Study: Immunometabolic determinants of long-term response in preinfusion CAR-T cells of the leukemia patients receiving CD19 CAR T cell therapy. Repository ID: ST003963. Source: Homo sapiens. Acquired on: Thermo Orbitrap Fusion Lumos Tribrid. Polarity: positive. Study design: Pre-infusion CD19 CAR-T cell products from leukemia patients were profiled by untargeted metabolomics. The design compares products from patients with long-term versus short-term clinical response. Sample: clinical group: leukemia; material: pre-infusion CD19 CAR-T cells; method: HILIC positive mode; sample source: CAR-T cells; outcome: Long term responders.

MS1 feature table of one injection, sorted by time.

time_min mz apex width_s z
1.18 123.0917 4.7e5 5 -
1.18 97.0643 4.4e5 4 -
1.18 72.0807 4.3e5 4 -
1.18 141.1022 4.1e5 5 -
1.18 73.0522 4.1e5 6 -
1.18 344.2284 4.0e5 5 -
1.18 141.9833 4.0e5 4 -
1.18 161.0919 3.9e5 6 -
1.18 156.0767 3.8e5 6 -
1.18 97.0396 3.7e5 151 -
1.18 466.3295 3.7e5 5 -
1.18 226.1078 3.4e5 7 -
1.18 143.1179 3.3e5 7 -
1.18 116.1069 3.3e5 9 -
1.18 128.1070 3.2e5 12 -
1.18 224.1758 3.2e5 5 -
1.18 244.2635 2.9e5 5 -
1.18 201.1235 2.9e5 8 -
1.18 154.0863 2.9e5 7 -
1.18 128.0705 2.9e5 10 -
1.19 129.1021 1.2e6 17 -
1.19 131.1623 1.0e6 9 -
1.19 124.0523 6.2e5 4 -
1.19 496.3399 2.7e5 6 -
1.19 317.3240 2.3e5 3 -
1.19 196.1446 1.6e5 7 -
1.20 86.0600 1.1e6 20 -
1.20 118.0862 1.1e6 12 -
1.20 104.0706 7.7e5 11 -
1.20 142.0975 7.1e5 8 -
1.20 131.0814 6.4e5 8 -
1.20 137.0709 2.9e5 10 -
1.20 131.0895 2.4e5 4 -
1.20 170.0924 2.3e5 11 -
1.20 196.0968 2.1e5 10 -
1.20 185.0921 1.9e5 26 -
1.20 159.0764 1.7e5 11 -
1.21 300.2899 2.4e5 8 -
1.21 142.1226 2.0e5 7 -
1.21 180.1018 1.6e5 6 -
1.22 225.1347 9.6e5 4 -
1.22 193.1084 9.4e5 4 -
1.22 171.0764 6.6e5 5 -
1.22 135.0792 4.0e5 6 -
1.22 114.0548 2.4e5 8 -
1.22 391.2843 2.0e5 5 -
1.22 126.0550 1.8e5 11 -
1.22 189.1234 1.8e5 10 -
1.22 142.0862 1.5e5 8 -
1.22 139.0948 1.5e5 7 -
1.22 159.1573 1.4e5 11 -
1.22 199.1440 1.2e5 16 -
1.23 139.0865 1.2e6 4 -
1.23 152.0819 8.8e5 5 -
1.23 115.0501 8.4e5 6 -
1.23 129.0658 7.1e5 6 -
1.23 121.0634 6.8e5 5 -
1.23 181.1085 6.7e5 12 -
1.23 96.0681 6.1e5 5 -
1.23 125.0840 3.8e5 5 -
1.23 100.0586 3.5e5 5 -
1.23 99.0682 3.3e5 5 -
1.23 114.0679 3.0e5 5 -
1.23 176.1057 2.2e5 5 -
1.23 168.1131 2.0e5 16 -
1.23 173.0921 1.5e5 16 -
1.24 109.0760 9.4e5 8 -
1.24 103.0866 9.2e5 28 -
1.24 76.0392 8.8e5 2 -
1.24 117.0658 5.3e5 8 -
1.24 139.0501 2.8e5 11 -
1.24 276.1957 2.2e5 3 -
1.24 195.1380 2.1e5 4 -
1.24 172.1332 2.0e5 7 -
1.24 170.1288 1.7e5 4 -
1.24 73.0760 1.6e5 18 -
1.24 134.0963 1.2e5 7 -
1.25 123.0800 5.7e5 4 -
1.25 102.0913 4.9e5 29 -
1.25 265.1628 2.5e5 5 -
1.25 102.1277 2.1e5 6 -
1.25 228.1960 2.0e5 12 -
1.25 164.0930 2.0e5 15 -
1.25 209.1033 1.9e5 7 -
1.25 171.1127 1.8e5 9 -
1.25 199.1078 1.3e5 5 -
1.26 153.0909 1.6e5 4 -
1.27 223.1190 3.3e5 17 -
1.27 233.1509 1.6e5 26 -
1.27 203.1291 1.3e5 4 -
1.28 137.0821 8.9e5 8 -
1.28 123.0665 2.9e5 63 -
1.28 180.1132 2.6e5 13 -
1.28 193.0064 1.8e5 5 -
1.28 239.1040 1.7e5 8 -
1.28 222.1351 1.3e5 11 -
1.29 85.0396 1.2e6 13 -
1.29 100.0630 8.7e5 4 -
1.29 121.0635 7.4e5 8 -
1.29 125.0839 6.5e5 2 -
